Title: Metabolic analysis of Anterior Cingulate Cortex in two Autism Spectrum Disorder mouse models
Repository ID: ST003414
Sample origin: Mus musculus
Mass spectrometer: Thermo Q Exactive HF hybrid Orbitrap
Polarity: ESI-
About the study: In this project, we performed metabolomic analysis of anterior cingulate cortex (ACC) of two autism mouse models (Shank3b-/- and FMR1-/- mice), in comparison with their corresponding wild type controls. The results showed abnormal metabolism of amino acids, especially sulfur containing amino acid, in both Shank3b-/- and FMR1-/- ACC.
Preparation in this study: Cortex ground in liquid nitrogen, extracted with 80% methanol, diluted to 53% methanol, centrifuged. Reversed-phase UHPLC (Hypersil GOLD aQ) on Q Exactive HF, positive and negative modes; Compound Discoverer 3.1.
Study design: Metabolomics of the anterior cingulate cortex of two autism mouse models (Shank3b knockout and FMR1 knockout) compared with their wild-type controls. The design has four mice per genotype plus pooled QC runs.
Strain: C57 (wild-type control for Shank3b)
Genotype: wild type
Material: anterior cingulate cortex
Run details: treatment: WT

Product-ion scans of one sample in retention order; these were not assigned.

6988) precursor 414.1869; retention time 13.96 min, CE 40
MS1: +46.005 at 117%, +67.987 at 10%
strong (>30%): 169.9636 168.9635
medium (5-30%): 414.1867 390.4367 382.1621 302.3013 219.9753 187.9733 186.9744 155.9468 154.9482 99.9261 80.9634
weak (<5%): 57.0100

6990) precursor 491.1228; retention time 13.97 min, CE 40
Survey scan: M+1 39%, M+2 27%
strong (>30%): 491.1210
medium (5-30%): 82.9554 76.0247

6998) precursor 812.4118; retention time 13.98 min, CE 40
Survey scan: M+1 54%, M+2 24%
strong (>30%): 311.1699
medium (5-30%): 500.2348 459.8168 316.0452 302.2972 183.0128 108.0531 56.9417

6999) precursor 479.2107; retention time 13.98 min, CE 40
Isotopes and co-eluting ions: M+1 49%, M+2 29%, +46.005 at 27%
strong (>30%): 479.2108 302.2876 116.9289
medium (5-30%): 434.6942 234.9889 170.0250 91.9381

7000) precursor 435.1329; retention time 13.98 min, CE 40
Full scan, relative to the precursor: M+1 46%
strong (>30%): 435.1334 302.3054
medium (5-30%): 410.7399 330.9234 302.2742 302.2358 225.1191 154.0498 90.0321

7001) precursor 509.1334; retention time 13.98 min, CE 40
strong (>30%): 116.9287
medium (5-30%): 287.6140 226.1301 114.1685 97.1828 86.0939 75.4295

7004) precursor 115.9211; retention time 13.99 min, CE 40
strong (>30%): 115.9210 99.9261
weak (<5%): 100.9263

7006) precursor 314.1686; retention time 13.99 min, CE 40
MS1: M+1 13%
strong (>30%): 314.1698
medium (5-30%): 186.0111 185.0071
weak (<5%): 116.9281 114.9342 74.0249

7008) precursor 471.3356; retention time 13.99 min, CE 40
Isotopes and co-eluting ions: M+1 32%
strong (>30%): 471.3356 381.1608 282.2234 226.9871 208.9764
medium (5-30%): 363.1492 302.3036 210.9566 149.1176 63.0327

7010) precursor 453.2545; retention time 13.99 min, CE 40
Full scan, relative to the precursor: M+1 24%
strong (>30%): 302.2990 116.9292 59.0142
medium (5-30%): 304.0943 180.8907 160.9506 115.9212 98.0515 90.0481 58.0651

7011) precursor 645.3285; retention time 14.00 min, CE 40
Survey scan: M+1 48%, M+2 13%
strong (>30%): 311.1691 183.0123
medium (5-30%): 645.3236 148.0653

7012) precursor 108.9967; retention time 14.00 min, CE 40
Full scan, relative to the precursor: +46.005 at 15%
strong (>30%): 76.9703
medium (5-30%): 108.9966 94.9808 90.9861 60.9752
weak (<5%): 104.1124

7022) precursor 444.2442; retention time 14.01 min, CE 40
strong (>30%): 444.2434
medium (5-30%): 302.2881 172.9455 57.9850

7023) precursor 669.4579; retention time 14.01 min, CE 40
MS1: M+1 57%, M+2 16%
strong (>30%): 669.4554
medium (5-30%): 514.8351 302.3057 274.9890 52.0041 50.0615

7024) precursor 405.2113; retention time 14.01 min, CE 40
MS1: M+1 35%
strong (>30%): 405.2123 391.1986 323.1914 107.8728 76.9699 66.0912 64.9372

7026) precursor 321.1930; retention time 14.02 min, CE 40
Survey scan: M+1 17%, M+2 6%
strong (>30%): 321.1927 303.1823 76.9703
medium (5-30%): 305.1617 287.1510 150.9894 94.9809
weak (<5%): 152.9686 149.0100 136.9735 134.9944 93.0016 74.9910

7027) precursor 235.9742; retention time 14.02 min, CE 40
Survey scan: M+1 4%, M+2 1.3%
strong (>30%): 59.0140
medium (5-30%): 191.9847
weak (<5%): 235.9742

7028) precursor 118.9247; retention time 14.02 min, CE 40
strong (>30%): 118.9246
weak (<5%): 101.9241 99.9261

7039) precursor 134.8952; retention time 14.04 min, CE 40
strong (>30%): 134.8951
medium (5-30%): 99.9261
weak (<5%): 124.9586 120.9776

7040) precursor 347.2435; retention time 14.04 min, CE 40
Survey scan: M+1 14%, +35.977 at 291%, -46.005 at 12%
strong (>30%): 302.2768 242.9336 208.8211 99.9263

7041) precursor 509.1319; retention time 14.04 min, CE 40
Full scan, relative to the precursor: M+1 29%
strong (>30%): 116.9286
medium (5-30%): 181.4870 62.4700 62.4143

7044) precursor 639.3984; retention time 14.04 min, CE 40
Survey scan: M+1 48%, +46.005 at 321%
strong (>30%): 395.1770 363.1497 302.2782
medium (5-30%): 639.3971 602.2759 62.9653

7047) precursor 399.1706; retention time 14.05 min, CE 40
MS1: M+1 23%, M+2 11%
strong (>30%): 154.9479
medium (5-30%): 399.1706 172.9583
weak (<5%): 381.1600

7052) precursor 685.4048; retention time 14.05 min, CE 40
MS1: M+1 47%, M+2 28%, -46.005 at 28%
strong (>30%): 625.3751 381.1602 363.1517
medium (5-30%): 338.9273 302.3111 302.2717 278.8909 254.8691 221.8681 66.9370 64.9727

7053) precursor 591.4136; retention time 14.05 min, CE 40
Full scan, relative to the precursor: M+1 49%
strong (>30%): 302.3016 269.2134 65.0609 57.0399

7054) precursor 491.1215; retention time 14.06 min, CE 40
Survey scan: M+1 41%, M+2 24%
strong (>30%): 491.1233 302.2781 142.9247
medium (5-30%): 321.9262 302.3150 240.2192 171.0220 157.9753 128.0042 80.9691

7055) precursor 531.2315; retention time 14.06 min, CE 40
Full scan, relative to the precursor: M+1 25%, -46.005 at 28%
strong (>30%): 374.9754 367.7624 313.1799 302.3064 59.9661

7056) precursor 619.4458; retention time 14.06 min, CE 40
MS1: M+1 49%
strong (>30%): 362.7970 208.8616 174.9031 129.5257 69.5073 57.2506 50.6847

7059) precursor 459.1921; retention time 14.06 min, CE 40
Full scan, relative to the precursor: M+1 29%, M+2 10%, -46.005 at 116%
strong (>30%): 399.1677 154.9481
medium (5-30%): 340.9996 302.3043 214.9139

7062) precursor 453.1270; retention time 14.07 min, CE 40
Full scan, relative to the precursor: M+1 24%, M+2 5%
strong (>30%): 180.8910 116.9290 115.9212
medium (5-30%): 453.1253 373.1692 302.3005 59.0140
weak (<5%): 100.9341 99.9258
